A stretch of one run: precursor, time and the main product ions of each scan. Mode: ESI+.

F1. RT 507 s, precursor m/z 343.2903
184.0757,1.000;
264.2753,0.226;
256.2712,0.212;
265.2751,0.164;
140.9689,0.133;
341.2603,0.133;
341.2983,0.109;
96.0828,0.108;
255.1293,0.101;
340.3308,0.101;
320.8719,0.093;
185.0701,0.081;
331.2176,0.076;
303.9082,0.070;
314.8683,0.063;
162.9422,0.061;
257.2476,0.055;
244.9305,0.031

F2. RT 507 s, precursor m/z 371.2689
264.2737,1.000;
371.2733,0.841;
362.2595,0.720;
248.1473,0.544;
368.4393,0.533;
267.1600,0.522;
252.1570,0.467;
162.9466,0.423;
97.1038,0.374;
252.7602,0.368;
261.1502,0.363;
285.1840,0.357;
289.1286,0.346;
184.0710,0.341;
362.7606,0.341;
362.8983,0.341;
216.9805,0.335;
294.8691,0.330;
363.2661,0.308;
362.9817,0.302;
369.2935,0.302;
255.0752,0.297;
233.9951,0.286;
264.0560,0.286;
364.7431,0.286;
220.9395,0.280;
356.2600,0.275;
180.9615,0.264;
198.9588,0.264;
222.0201,0.264;
240.0359,0.264;
330.2367,0.253;
369.4422,0.247;
93.0712,0.242;
301.2204,0.242;
265.2636,0.236

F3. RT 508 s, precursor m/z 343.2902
184.0760,1.000;
264.2711,0.482;
256.2654,0.217;
163.1430,0.148;
162.9473,0.129;
185.0752,0.125;
107.0851,0.113;
253.0988,0.107;
149.1380,0.106;
95.0913,0.104;
331.2212,0.104;
341.2621,0.104;
140.9677,0.098;
186.9266,0.092;
274.9218,0.090;
125.0056,0.083;
194.9147,0.077;
265.2743,0.075;
186.1748,0.065;
301.1425,0.060;
265.3203,0.050;
186.1302,0.046;
266.9616,0.046;
260.9444,0.040;
184.8481,0.038;
254.9036,0.035;
269.7230,0.035

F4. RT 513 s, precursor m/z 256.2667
238.2644,1.000;
93.0674,0.467;
95.0865,0.370;
158.9330,0.370;
189.0194,0.370;
188.1203,0.348;
198.9251,0.348;
196.1169,0.341;
213.1407,0.311;
129.0724,0.296;
234.9459,0.193;
224.7422,0.111

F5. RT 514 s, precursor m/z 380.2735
329.8860,1.000;
372.7917,0.907;
264.2727,0.894;
372.0313,0.880;
231.1543,0.840;
318.2072,0.840;
90.9788,0.800;
207.0684,0.720;
332.9258,0.680;
220.2124,0.653;
365.3325,0.653;
362.2540,0.600;
378.3379,0.573;
181.0445,0.547;
343.2080,0.520;
373.3645,0.520;
323.1468,0.507;
356.7109,0.507;
360.2492,0.507;
295.2109,0.440;
314.8930,0.427;
347.0754,0.427;
251.8718,0.387;
312.9078,0.360;
314.2047,0.320;
311.1571,0.240;
373.4184,0.240;
373.2030,0.213;
252.0361,0.093

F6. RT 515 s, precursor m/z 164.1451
134.0976,1.000;
149.1185,0.556;
164.1482,0.513;
148.1116,0.398;
135.1048,0.342;
103.0582,0.257;
94.0646,0.250;
136.1187,0.207;
108.0910,0.197;
107.0748,0.191;
149.1404,0.191;
120.0818,0.164;
146.0985,0.161;
149.0943,0.161;
118.0687,0.125;
139.0578,0.118;
147.0865,0.118;
136.1025,0.112;
133.0687,0.043

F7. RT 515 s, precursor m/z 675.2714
675.2722,1.000;
407.1446,0.518;
408.1388,0.343;
267.2739,0.262;
282.2830,0.176;
123.0485,0.173;
532.8796,0.170;
326.8926,0.161;
428.8958,0.153;
672.4289,0.150;
351.1696,0.148;
458.8460,0.148;
475.3233,0.148;
237.1444,0.145;
462.2629,0.136;
597.2258,0.128;
451.8770,0.125;
231.9295,0.123;
653.2850,0.120;
557.4175,0.117;
184.0734,0.111;
265.9740,0.111;
484.1854,0.109;
200.9569,0.106;
431.3475,0.106;
185.0809,0.103;
339.2193,0.100;
505.3712,0.100;
481.2557,0.095;
640.8984,0.092;
268.9652,0.089;
628.4492,0.089;
630.6114,0.089;
637.3362,0.089;
521.5333,0.084

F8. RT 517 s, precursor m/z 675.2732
675.2721,1.000;
407.1489,0.254;
178.1109,0.117;
297.2936,0.103;
494.3498,0.099;
424.3699,0.087;
147.1179,0.084;
184.0722,0.084;
226.9495,0.081;
477.8172,0.079;
319.2305,0.075;
542.5153,0.075;
673.4840,0.075;
336.9468,0.073;
158.9631,0.072;
458.8503,0.072;
428.8711,0.069;
409.1630,0.067;
494.8041,0.066;
597.2355,0.061;
265.9703,0.060;
643.4453,0.058;
509.7697,0.057;
279.1653,0.055;
597.2014,0.054;
481.8803,0.052;
425.1410,0.051;
489.3050,0.051;
500.8358,0.051;
543.4964,0.051;
639.5690,0.051;
503.2974,0.049;
336.9212,0.048;
472.8057,0.048;
558.8469,0.048;
575.4492,0.048

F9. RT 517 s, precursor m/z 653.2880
597.2248,1.000;
653.2870,0.702;
541.1572,0.478;
285.1250,0.343;
243.9411,0.323;
598.2331,0.323;
522.1288,0.318;
542.1661,0.318;
134.0946,0.313;
600.2077,0.289;
334.8859,0.279;
620.9084,0.279;
353.0107,0.269;
543.4893,0.264;
146.9803,0.259;
487.1151,0.259;
314.9495,0.254;
329.1021,0.239;
299.1461,0.229;
599.2361,0.224;
650.4496,0.224;
335.8846,0.219;
401.2469,0.204;
301.2115,0.199;
391.8661,0.199;
311.0974,0.194;
543.1552,0.194;
466.7925,0.189;
273.0376,0.179;
348.8983,0.179;
520.5884,0.174;
334.9442,0.169;
294.9409,0.164;
247.0156,0.159;
479.3541,0.159;
412.8144,0.149

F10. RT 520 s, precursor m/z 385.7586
311.1938,1.000;
267.1177,0.975;
274.0448,0.862;
104.1115,0.825;
123.0441,0.763;
384.2403,0.763;
372.2809,0.750;
362.1631,0.737;
317.1714,0.712;
275.2057,0.700;
325.8212,0.700;
372.7841,0.663;
194.9786,0.650;
293.1943,0.650;
300.9249,0.650;
367.3781,0.638;
255.1674,0.625;
331.2248,0.625;
177.1083,0.612;
295.1973,0.612;
313.2031,0.612;
338.3035,0.612;
237.0954,0.575;
267.1698,0.562;
337.2099,0.562;
315.2356,0.538;
255.1293,0.462;
363.2888,0.462;
373.2761,0.462;
240.9260,0.450;
329.1960,0.450;
378.7174,0.337;
330.2006,0.325

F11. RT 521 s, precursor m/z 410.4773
410.4741,1.000;
264.2718,0.443;
162.9463,0.352;
222.0235,0.252;
158.1962,0.229;
216.9761,0.180;
278.7763,0.174;
371.2737,0.160;
239.1390,0.158;
248.1479,0.156;
253.1590,0.143;
362.2552,0.143;
198.9728,0.138;
244.1429,0.138;
149.1380,0.136;
302.2798,0.131;
321.2066,0.129;
335.1956,0.129;
350.7408,0.129;
104.1096,0.127;
121.1025,0.125;
140.9629,0.120;
362.7639,0.120;
153.1284,0.118;
240.0326,0.118;
180.9595,0.116;
314.2329,0.111;
359.2678,0.109;
186.2304,0.107;
205.0999,0.105;
319.1879,0.105;
337.2135,0.105;
242.2840,0.102;
371.7703,0.102;
373.1492,0.102;
247.2408,0.100

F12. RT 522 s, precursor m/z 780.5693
184.0756,1.000;
780.5617,0.416;
721.5186,0.224;
146.9827,0.223;
597.4931,0.155;
338.2779,0.150;
709.5097,0.149;
721.4784,0.147;
722.5164,0.114;
559.7976,0.112;
583.2910,0.112;
393.3272,0.109;
567.5372,0.107;
725.5664,0.105;
185.0863,0.104;
644.7585,0.104;
747.1481,0.104;
390.3273,0.102;
666.2605,0.102;
226.9585,0.100;
558.8280,0.098;
583.5217,0.097;
598.4568,0.097;
778.5276,0.097;
337.2737,0.095;
542.5081,0.095;
550.8260,0.095;
387.2703,0.093;
647.5156,0.093;
444.3307,0.092;
492.8951,0.090;
330.2910,0.088;
654.5435,0.088;
524.5920,0.086;
639.5749,0.086;
390.2839,0.085

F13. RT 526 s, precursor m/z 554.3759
554.3732,1.000;
418.8084,0.583;
454.9833,0.574;
525.3398,0.574;
129.9920,0.537;
436.8541,0.519;
504.3427,0.519;
278.9093,0.509;
293.1867,0.509;
399.7812,0.500;
155.0108,0.491;
177.1136,0.481;
200.9766,0.463;
262.9253,0.454;
229.1646,0.444;
379.1086,0.435;
391.7755,0.435;
325.2790,0.417;
246.1280,0.407;
371.2678,0.389;
429.2297,0.389;
347.9176,0.370;
198.0643,0.361;
281.9788,0.352;
418.8858,0.343;
281.1806,0.333;
383.1533,0.324;
476.2089,0.315;
371.7665,0.287;
551.3586,0.287;
515.2394,0.278;
458.8631,0.269;
288.9391,0.250;
551.9850,0.194;
515.3659,0.157

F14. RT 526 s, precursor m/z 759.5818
184.0747,1.000;
756.5428,0.374;
759.5846,0.342;
755.5381,0.206;
725.5657,0.189;
726.5610,0.161;
754.5539,0.159;
671.7531,0.118;
757.5453,0.118;
577.5134,0.105;
727.5656,0.100;
395.2972,0.098;
137.1377,0.096;
467.3473,0.096;
680.2598,0.096;
692.5337,0.096;
704.7007,0.095;
556.8867,0.093;
757.6075,0.093;
550.4757,0.091;
674.7222,0.091;
593.7921,0.090;
677.2629,0.088;
755.4070,0.088;
418.3116,0.085;
420.3330,0.085;
460.2838,0.085;
104.1074,0.083;
239.1591,0.081;
506.3649,0.080;
566.9020,0.080;
335.3122,0.078;
381.2973,0.078;
697.4340,0.078;
730.5230,0.078;
185.0792,0.076

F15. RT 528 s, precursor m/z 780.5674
184.0765,1.000;
721.4811,0.392;
780.5623,0.387;
778.4003,0.366;
146.9836,0.321;
722.4984,0.300;
337.2815,0.274;
575.5063,0.268;
156.1428,0.192;
150.1313,0.189;
778.4854,0.182;
777.3791,0.179;
104.1054,0.163;
376.8954,0.163;
441.2495,0.155;
143.0880,0.153;
372.8955,0.147;
207.9916,0.145;
429.8732,0.145;
479.8596,0.145;
465.2329,0.142;
733.5186,0.142;
777.6283,0.142;
194.1236,0.140;
339.2889,0.140;
755.5656,0.140;
768.1009,0.137;
262.0547,0.134;
542.4968,0.132;
577.2026,0.129;
707.5195,0.129;
742.5748,0.129;
623.7533,0.126;
140.9653,0.124;
596.5402,0.124;
641.5775,0.124

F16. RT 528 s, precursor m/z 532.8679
371.2680,1.000;
371.7694,0.926;
329.2513,0.867;
428.3190,0.544;
465.2260,0.492;
284.9980,0.456;
373.2530,0.404;
133.0710,0.397;
216.9288,0.397;
194.9397,0.389;
391.7677,0.389;
107.9642,0.368;
372.2655,0.360;
226.9585,0.345;
316.9553,0.345;
381.2779,0.345;
458.3985,0.345;
249.1628,0.331;
390.7717,0.331;
496.8398,0.331;
397.2742,0.323;
462.3206,0.323;
373.7684,0.316;
158.9606,0.301;
399.2282,0.301;
321.2213,0.294;
328.9216,0.294;
463.7317,0.294;
90.9750,0.287;
330.9207,0.272;
479.8335,0.272;
279.2018,0.257;
399.9085,0.250;
396.8300,0.243;
445.3769,0.243;
329.2032,0.235

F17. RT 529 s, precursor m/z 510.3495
510.3506,1.000;
380.0703,0.350;
211.2129,0.321;
288.9290,0.274;
371.3982,0.266;
381.2740,0.232;
412.9033,0.232;
346.9049,0.228;
508.5483,0.228;
466.2552,0.211;
331.2502,0.194;
371.2831,0.190;
135.0111,0.177;
350.2863,0.177;
226.9465,0.173;
209.0808,0.165;
210.0921,0.156;
371.2590,0.156;
338.1132,0.148;
308.9178,0.143;
462.8792,0.143;
508.2297,0.139;
284.1150,0.122;
423.2964,0.114;
377.2741,0.110;
507.4224,0.110;
407.0442,0.105;
247.1188,0.097;
508.1893,0.063;
122.9315,0.025

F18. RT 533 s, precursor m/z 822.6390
184.0760,1.000;
754.5302,0.210;
822.6433,0.147;
755.5469,0.142;
760.5432,0.126;
761.5649,0.126;
695.4662,0.114;
818.6078,0.113;
797.6122,0.109;
763.5623,0.097;
146.9816,0.089;
758.8185,0.089;
522.5986,0.087;
561.6119,0.086;
820.6397,0.086;
124.9989,0.082;
816.5924,0.082;
752.5457,0.080;
624.8224,0.079;
195.0926,0.077;
678.7813,0.077;
426.8621,0.076;
819.6038,0.074;
641.7855,0.072;
166.0640,0.070;
819.5658,0.070;
643.1373,0.069;
694.5096,0.069;
765.5424,0.069;
185.0853,0.067;
571.4788,0.067;
762.5840,0.067;
339.2962,0.066;
715.6793,0.066;
728.5250,0.066;
734.8613,0.066

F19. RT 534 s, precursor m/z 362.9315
158.9653,1.000;
226.9541,0.532;
90.9743,0.323;
253.1622,0.234;
243.1056,0.201;
281.1973,0.193;
284.2962,0.193;
361.2207,0.193;
300.8882,0.186;
156.9994,0.171;
294.9579,0.152;
320.9040,0.141;
275.1199,0.130;
361.2774,0.119;
361.3720,0.119;
234.9093,0.108;
159.1865,0.063;
326.8674,0.041

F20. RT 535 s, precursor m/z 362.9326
226.9550,1.000;
158.9663,0.938;
185.0755,0.508;
268.3030,0.500;
360.2606,0.500;
317.2140,0.438;
97.1018,0.406;
160.9718,0.391;
268.2769,0.375;
289.2944,0.344;
300.8840,0.344;
301.8785,0.328;
119.0872,0.305;
361.3568,0.273;
330.1789,0.250;
303.1593,0.195;
359.1848,0.172;
109.9481,0.117

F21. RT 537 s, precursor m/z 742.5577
184.0757,1.000;
602.5264,0.311;
601.5278,0.289;
164.0092,0.257;
681.4849,0.157;
185.0813,0.144;
740.5705,0.104;
605.4998,0.092;
740.5640,0.088;
200.9541,0.081;
703.4741,0.075;
146.9837,0.065;
558.5082,0.061;
603.5430,0.053;
466.8871,0.051;
603.5311,0.051;
725.5542,0.051;
537.5344,0.051;
104.1106,0.050;
120.9667,0.048;
265.9675,0.048;
336.9455,0.048;
463.2406,0.048;
535.5060,0.048;
739.5317,0.048;
183.0854,0.047;
633.2380,0.047;
308.2939,0.045;
683.5110,0.044;
337.2867,0.042;
563.5474,0.042;
597.4814,0.042;
306.2895,0.041;
426.2292,0.041;
555.7836,0.041;
720.5912,0.041

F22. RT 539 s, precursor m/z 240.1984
125.1013,1.000;
99.9603,0.459;
227.1144,0.422;
170.0968,0.119

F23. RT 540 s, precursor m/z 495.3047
495.3033,1.000;
422.8011,0.093;
158.9633,0.090;
291.1524,0.064;
493.3326,0.063;
288.9256,0.061;
226.9645,0.060;
220.9395,0.054;
413.3442,0.048;
478.2915,0.047;
382.8339,0.039;
471.3226,0.039;
456.3555,0.037;
234.8544,0.024

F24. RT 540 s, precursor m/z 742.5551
184.0758,1.000;
601.5260,0.277;
164.0087,0.167;
602.5295,0.164;
605.4958,0.119;
703.4795,0.111;
681.4923,0.094;
146.9812,0.091;
603.5419,0.089;
682.5114,0.083;
200.9523,0.079;
185.0782,0.072;
463.2327,0.059;
740.5599,0.057;
683.4824,0.056;
537.5312,0.050;
336.9231,0.048;
121.1041,0.047;
124.1171,0.044;
146.0023,0.044;
675.3221,0.044;
195.0051,0.041;
667.5145,0.041;
308.2943,0.041;
363.2831,0.039;
263.2481,0.038;
297.1667,0.038;
120.9669,0.036;
315.1968,0.035;
400.2349,0.035;
605.5421,0.035;
417.2603,0.035;
183.9563,0.034;
319.2732,0.034;
381.2896,0.034;
725.5361,0.034

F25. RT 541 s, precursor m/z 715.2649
184.0768,1.000;
715.2698,0.731;
575.5146,0.252;
576.5046,0.133;
675.3254,0.129;
339.2951,0.094;
652.4779,0.084;
671.4694,0.074;
509.4912,0.071;
312.8761,0.067;
159.0384,0.066;
200.9597,0.066;
265.2604,0.066;
327.1877,0.066;
583.1276,0.062;
95.0865,0.061;
604.8322,0.061;
185.0770,0.060;
574.7714,0.059;
656.4678,0.059;
294.2918,0.058;
249.1408,0.057;
500.8448,0.057;
558.8087,0.057;
378.2798,0.055;
662.0855,0.055;
562.7681,0.054;
183.0639,0.053;
281.1306,0.053;
441.0321,0.053;
254.1194,0.052;
309.9962,0.052;
343.2191,0.052;
226.9585,0.051;
379.2831,0.048;
713.2801,0.048

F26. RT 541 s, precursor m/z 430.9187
226.9510,1.000;
158.9651,0.841;
429.2802,0.172;
109.1004,0.166;
300.8973,0.166;
347.2052,0.166;
154.9811,0.159;
367.2599,0.159;
312.3624,0.150;
365.1347,0.144;
213.0506,0.141;
266.2694,0.137;
237.1229,0.134;
366.3984,0.131;
364.2188,0.125;
429.3241,0.122;
186.0677,0.119;
331.2357,0.116;
391.2715,0.109;
322.8750,0.094;
160.1370,0.078;
293.9846,0.075;
232.9733,0.062;
295.9466,0.062;
361.2396,0.038

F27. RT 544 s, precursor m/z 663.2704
643.2986,1.000;
621.3188,0.941;
644.3051,0.778;
622.3204,0.479;
660.2731,0.438;
394.8858,0.404;
253.1115,0.363;
336.1884,0.345;
565.2527,0.333;
663.2641,0.333;
226.9615,0.327;
614.5918,0.327;
264.2662,0.322;
271.2089,0.322;
437.3368,0.316;
550.9941,0.316;
659.4611,0.310;
292.1686,0.304;
335.1737,0.298;
566.2644,0.287;
522.4927,0.281;
596.7978,0.281;
500.8269,0.269;
661.5032,0.251;
560.7822,0.246;
623.3706,0.246;
524.8427,0.240;
528.8672,0.234;
578.8007,0.234;
272.1537,0.228;
365.1576,0.222;
374.8388,0.216;
661.4046,0.216;
527.8837,0.211;
499.2960,0.205;
353.1902,0.199

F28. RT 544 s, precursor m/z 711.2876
643.3018,1.000;
644.2963,0.465;
184.0719,0.381;
464.1947,0.253;
645.3071,0.249;
336.9359,0.216;
226.9465,0.201;
685.2126,0.194;
202.9962,0.190;
166.0871,0.183;
187.0817,0.183;
643.5816,0.183;
372.8955,0.179;
500.8403,0.179;
370.9764,0.176;
483.8395,0.176;
602.8858,0.176;
642.1132,0.172;
708.3455,0.172;
158.9656,0.165;
290.2159,0.165;
304.9257,0.161;
551.2698,0.154;
631.5164,0.146;
381.2973,0.143;
705.2767,0.139;
667.4888,0.135;
650.6897,0.132;
339.1313,0.125;
661.3052,0.125;
439.8584,0.121;
709.4742,0.121;
277.1836,0.117;
509.4867,0.114;
607.7136,0.106;
685.2521,0.106

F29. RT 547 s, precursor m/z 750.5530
413.2709,1.000;
184.0751,0.728;
361.2770,0.690;
414.2740,0.441;
704.4808,0.268;
164.0105,0.218;
146.9803,0.160;
362.2788,0.152;
747.5153,0.148;
203.1806,0.146;
609.5314,0.142;
464.3147,0.139;
748.6157,0.136;
119.0872,0.135;
147.1155,0.129;
390.2774,0.128;
123.1148,0.125;
391.2870,0.123;
746.5259,0.123;
748.5311,0.123;
149.1363,0.122;
157.1003,0.107;
695.4689,0.104;
415.2853,0.101;
269.2411,0.100;
747.6121,0.096;
151.1523,0.092;
216.9346,0.087;
703.4893,0.087;
187.1536,0.086;
571.4726,0.082;
249.2728,0.078;
522.6042,0.077;
712.5362,0.077;
243.0715,0.076;
120.9678,0.075

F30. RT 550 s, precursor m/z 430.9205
158.9638,1.000;
227.9550,0.230;
140.9676,0.220;
429.3947,0.172;
107.9311,0.165;
123.0838,0.165;
91.9762,0.152;
196.0667,0.142;
177.0262,0.139;
226.9471,0.133;
429.3134,0.129;
311.2905,0.110;
300.8887,0.094;
313.2353,0.068;
229.1706,0.065;
146.0961,0.055

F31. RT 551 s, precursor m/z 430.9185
158.9644,1.000;
226.9521,0.693;
429.3122,0.557;
217.0842,0.529;
199.1048,0.436;
218.1293,0.379;
300.8800,0.379;
163.0108,0.371;
144.1016,0.364;
193.1018,0.364;
140.1395,0.336;
385.2090,0.336;
331.2063,0.329;
419.2728,0.314;
337.2209,0.300;
369.1541,0.300;
375.2628,0.286;
429.3452,0.250;
295.2075,0.221;
355.2203,0.214;
301.8785,0.200;
311.3010,0.164;
429.2132,0.121

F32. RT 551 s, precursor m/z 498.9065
158.9651,1.000;
226.9532,0.399;
497.2169,0.205;
390.8582,0.201;
361.3266,0.171;
322.8683,0.168;
453.2869,0.161;
344.8543,0.151;
227.9520,0.148;
496.3519,0.144;
386.8318,0.141;
386.1393,0.138;
300.8697,0.134;
497.2968,0.134;
228.0361,0.121;
249.9205,0.101;
352.1138,0.097;
161.1940,0.081;
441.2495,0.044;
382.2072,0.037

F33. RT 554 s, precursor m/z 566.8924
226.9523,1.000;
158.9637,0.607;
284.3062,0.237;
345.8604,0.199;
142.9619,0.193;
353.1939,0.190;
227.9670,0.187;
336.1874,0.187;
388.8385,0.187;
263.1254,0.184;
158.9129,0.171;
204.9375,0.168;
227.1534,0.168;
364.8534,0.168;
226.8716,0.165;
265.1178,0.162;
352.9059,0.150;
509.3624,0.146;
90.9769,0.143;
159.0158,0.143;
196.0026,0.143;
295.9466,0.137;
479.2234,0.137;
564.3082,0.137;
233.1739,0.134;
497.3501,0.131;
565.3583,0.125;
368.2102,0.112;
487.1503,0.109;
390.8701,0.100;
429.1844,0.093;
200.9005,0.087;
227.0784,0.087;
322.8755,0.087;
483.2531,0.087;
310.7991,0.078

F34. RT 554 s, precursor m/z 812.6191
184.0750,1.000;
208.0017,0.325;
146.9851,0.150;
812.6228,0.144;
185.0789,0.140;
271.9862,0.110;
288.9290,0.099;
404.9164,0.092;
780.5602,0.089;
810.5892,0.088;
575.0768,0.083;
808.6838,0.078;
336.9317,0.075;
200.9559,0.072;
413.2839,0.072;
417.2458,0.072;
578.8151,0.072;
400.8802,0.070;
528.8581,0.069;
427.1953,0.066;
631.9015,0.066;
125.0012,0.065;
604.5190,0.065;
722.5479,0.065;
602.5145,0.064;
323.2577,0.063;
750.5411,0.062;
753.5428,0.062;
809.6010,0.062;
327.1158,0.060;
474.2869,0.060;
787.6109,0.059;
182.9347,0.058;
522.6064,0.058;
627.5511,0.058;
628.5551,0.058

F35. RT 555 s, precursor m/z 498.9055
158.9674,1.000;
226.9532,0.403;
223.0954,0.382;
137.0641,0.309;
227.9550,0.304;
433.3297,0.298;
354.1034,0.272;
228.9718,0.267;
216.9200,0.257;
192.1874,0.246;
159.9658,0.236;
239.0853,0.236;
343.2301,0.236;
322.8607,0.230;
336.9249,0.230;
181.1088,0.225;
420.8187,0.225;
215.0889,0.220;
355.1040,0.204;
359.2451,0.173;
369.8886,0.167;
431.1492,0.167;
378.1947,0.089;
255.2978,0.068;
496.3519,0.063;
206.0701,0.031

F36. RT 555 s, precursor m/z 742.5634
184.0755,1.000;
601.5226,0.182;
603.5334,0.141;
681.4934,0.122;
703.4665,0.092;
742.5688,0.086;
682.5060,0.072;
602.5273,0.067;
137.1120,0.064;
463.2380,0.063;
265.9740,0.062;
605.4986,0.062;
740.5558,0.062;
200.9484,0.060;
604.5396,0.060;
392.7965,0.059;
535.5003,0.059;
683.5096,0.057;
251.1238,0.055;
123.1192,0.054;
467.2097,0.054;
164.0134,0.050;
604.5826,0.050;
684.5369,0.050;
739.5084,0.050;
412.8710,0.049;
364.2720,0.045;
404.9201,0.045;
534.8016,0.045;
558.5035,0.043;
145.9951,0.042;
468.8889,0.042;
146.9817,0.041;
338.2779,0.041;
536.7365,0.041;
151.1474,0.040

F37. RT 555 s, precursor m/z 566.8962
226.9534,1.000;
158.9672,0.520;
218.9678,0.167;
294.9428,0.157;
345.8567,0.146;
164.9247,0.144;
530.3191,0.144;
535.1791,0.141;
249.1314,0.138;
300.8904,0.133;
435.2749,0.133;
227.9610,0.130;
240.9229,0.130;
565.3669,0.123;
362.9286,0.120;
416.8638,0.117;
500.8024,0.117;
425.4078,0.115;
284.2995,0.110;
481.2604,0.104;
228.9537,0.102;
307.2097,0.102;
550.0322,0.102;
129.0543,0.099;
521.3015,0.091;
340.8818,0.089;
360.9937,0.086;
230.9334,0.078;
487.1064,0.070;
472.8144,0.063;
496.8176,0.063;
286.2997,0.057;
535.8469,0.044;
159.1312,0.039;
134.9996,0.037

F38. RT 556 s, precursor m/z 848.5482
780.5565,1.000;
781.5585,0.794;
184.0767,0.758;
721.4877,0.206;
845.6196,0.182;
232.9095,0.138;
185.0792,0.117;
575.5160,0.117;
621.7915,0.112;
748.2256,0.112;
846.6401,0.112;
771.5742,0.110;
778.5795,0.110;
561.3762,0.108;
788.5460,0.108;
507.9381,0.106;
504.9642,0.104;
528.8581,0.104;
671.8098,0.104;
725.5361,0.104;
790.5236,0.104;
244.9430,0.102;
577.8865,0.102;
252.1909,0.100;
529.8196,0.100;
762.7490,0.100;
779.5330,0.100;
356.9215,0.095;
674.8101,0.095;
740.5564,0.095;
784.5643,0.095;
262.0612,0.093;
782.5499,0.093;
186.0813,0.089;
549.0058,0.089;
663.7970,0.089

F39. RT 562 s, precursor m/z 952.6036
884.6176,1.000;
885.6131,0.597;
906.6194,0.270;
907.5942,0.252;
780.5687,0.247;
887.6296,0.149;
250.0967,0.145;
721.4783,0.143;
369.1655,0.134;
421.3210,0.131;
537.3314,0.131;
306.0214,0.125;
813.5186,0.125;
807.5862,0.122;
454.8687,0.120;
544.8402,0.120;
771.5244,0.120;
813.6207,0.120;
886.6238,0.120;
656.7806,0.114;
722.4730,0.114;
537.3775,0.111;
158.9656,0.109;
726.5335,0.109;
472.9096,0.107;
820.5497,0.107;
243.9504,0.102;
725.5575,0.102;
891.0934,0.098;
884.4460,0.096;
226.9495,0.094;
854.5298,0.094;
885.4644,0.091;
404.9189,0.089;
781.5742,0.089;
819.5676,0.089

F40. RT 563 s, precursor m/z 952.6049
884.6149,1.000;
885.6241,0.686;
906.5924,0.314;
780.5580,0.266;
907.6415,0.216;
782.5532,0.170;
886.6137,0.166;
781.5601,0.163;
788.6780,0.144;
226.9477,0.137;
329.1599,0.137;
907.5912,0.132;
523.6045,0.130;
812.6276,0.130;
880.5204,0.127;
884.2803,0.127;
413.2512,0.125;
797.2132,0.125;
522.6110,0.122;
431.9264,0.113;
773.7206,0.110;
465.3866,0.106;
534.5485,0.106;
740.8403,0.106;
559.5245,0.103;
891.9431,0.103;
790.7866,0.098;
820.6353,0.098;
885.2926,0.098;
615.5888,0.096;
752.2650,0.096;
472.9115,0.094;
846.6186,0.094;
891.7767,0.094;
391.2833,0.091;
722.4837,0.091

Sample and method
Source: Homo sapiens
Instrument: maXis
Study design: Longitudinal sputum samples from cystic fibrosis patients were profiled by untargeted LC-MS/MS to see how the sputum metabolome changes through pulmonary exacerbation, treatment and stable periods. The design also examines patient-to-patient variation, including one patient followed over several exacerbations.
Method: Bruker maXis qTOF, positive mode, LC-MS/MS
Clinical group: cystic fibrosis
Material: sputum
Extract: ethyl acetate then methanol
Data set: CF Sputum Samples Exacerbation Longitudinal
